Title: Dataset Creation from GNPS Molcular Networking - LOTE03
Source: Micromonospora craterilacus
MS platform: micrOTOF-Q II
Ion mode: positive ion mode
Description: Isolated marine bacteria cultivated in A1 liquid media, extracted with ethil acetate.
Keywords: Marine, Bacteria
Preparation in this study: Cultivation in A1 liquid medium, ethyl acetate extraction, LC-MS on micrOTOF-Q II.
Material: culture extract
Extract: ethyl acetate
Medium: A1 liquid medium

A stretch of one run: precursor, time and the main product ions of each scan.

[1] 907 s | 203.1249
89.0388  6
91.0510  17
92.0574  2
98.1043  5
101.0376  3
102.0413  8
103.0519  9
104.0483  2
105.0640  5
112.0738  3
114.1027  3
115.0556  100
116.0606  23
117.0627  69
118.0257  2
118.0501  3
123.0884  2
127.0579  5
129.0534  4
130.0677  2
135.0922  3
141.1120  2
142.0656  5
143.0773  27
144.0841  57
145.0896  10
158.1196  3
171.8919  3

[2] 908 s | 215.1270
45.9944  7
95.0814  30
102.0425  20
105.0261  9
106.0398  28
107.0768  12
108.0873  28
109.0356  11
109.1450  12
115.0511  100
116.1394  5
117.0665  51
125.0552  31
126.0285  14
127.0583  13
128.0555  21
129.0446  20
201.8328  32

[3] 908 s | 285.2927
91.0492  3
95.0833  2
96.0865  2
97.0275  1
100.0731  1
104.0637  1
105.0772  2
106.0570  1
107.1004  1
108.0387  1
109.1017  1
116.1020  1
117.0697  8
120.0861  1
127.0522  3
128.0658  1
130.0635  2
139.0552  1
141.1103  1
144.0865  11
155.0734  1
167.0703  1
169.1563  1
174.9094  1
240.2287  5
269.1701  3
283.1507  1
285.2893  100

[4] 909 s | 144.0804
98.0001  12
98.0607  12
112.0214  56
113.0305  100
114.0995  6
116.0913  8
126.0588  12

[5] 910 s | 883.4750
275.0813  70
276.0846  47
277.0884  8
337.2444  2
353.2527  3
354.2553  2
389.2726  3
424.3079  2
425.3167  2
459.1785  2
460.1977  4
477.1943  78
478.1991  100
479.2033  40
480.2081  9
480.3394  5
481.3441  2
831.5824  2

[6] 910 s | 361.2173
100.0728  10
101.0595  13
103.0527  12
128.0470  11
130.0676  23
134.0554  9
144.0464  17
145.0493  14
267.1583  10
271.1316  12
273.1276  9
274.1367  100
275.1415  27
277.1985  12
279.2317  10
289.1556  16
299.1379  29
300.1235  55
301.1263  17
307.2037  22
312.1049  9
317.1184  27
318.1207  10
325.2055  27
341.1386  12
343.2607  9
344.2265  18
359.1771  27

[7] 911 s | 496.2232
280.1465  100
281.1479  20
282.1524  2
308.1410  48
309.1436  9
337.2498  4
426.3080  5
440.3580  25
441.3615  11
442.3600  3
444.3168  2
458.3660  7
459.3693  4
476.3771  3

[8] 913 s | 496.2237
185.0768  3
280.1454  100
281.1490  18
282.1516  2
308.1409  47
309.1483  9
426.3007  3
440.3561  19
441.3630  8
458.3792  5
476.3771  2

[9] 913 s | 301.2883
85.0914  3
91.0486  7
95.0831  18
97.0593  4
105.0272  8
108.0545  3
109.1083  5
110.1059  4
115.0568  10
117.0644  5
119.0873  5
130.0757  11
133.0899  5
137.0813  3
144.0856  15
147.1138  4
217.1510  4
240.2371  45
241.2979  5
260.1549  4
265.2063  6
281.1470  4
282.1659  4
283.0678  5
283.2203  5
284.9939  3
285.1112  4
301.2847  100

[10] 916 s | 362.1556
101.0621  5
103.0530  9
115.0586  6
116.0565  11
130.0686  38
144.0504  25
146.0640  6
158.0679  13
255.0976  7
256.0973  11
257.1068  8
269.1101  29
270.1204  23
271.1087  6
273.1060  44
274.1242  12
275.1214  47
276.1304  10
284.0989  8
285.1236  77
286.1224  19
291.1174  8
302.1329  19
303.1161  81
304.1264  14
344.1769  100
345.1786  38
346.1902  6

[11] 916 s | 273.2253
91.0511  60
93.0689  10
95.0831  48
97.0683  11
105.0695  100
106.0568  15
107.0852  21
108.0873  17
109.0882  31
110.0597  11
117.0723  14
118.0783  21
119.0955  23
126.1120  14
128.0569  18
129.0774  22
130.0728  13
130.1646  12
137.0957  13
139.0916  17
143.0708  12
145.1004  11
203.1752  11
211.1131  13
229.1739  10
256.1350  11
256.2249  12
256.2911  10

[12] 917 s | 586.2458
299.1079  2
300.0998  1
314.1104  1
322.1419  2
325.1030  8
326.1247  1
327.1332  1
331.2070  2
353.1396  1
369.1293  2
370.1282  1
379.1718  1
382.1332  1
383.1654  2
384.1358  16
385.1397  14
386.1495  5
387.1543  1
426.1509  1
455.1685  1
470.2478  1
527.2158  2
553.4018  4
554.4087  1
567.2437  1
584.1935  1
584.3141  1
586.2495  100
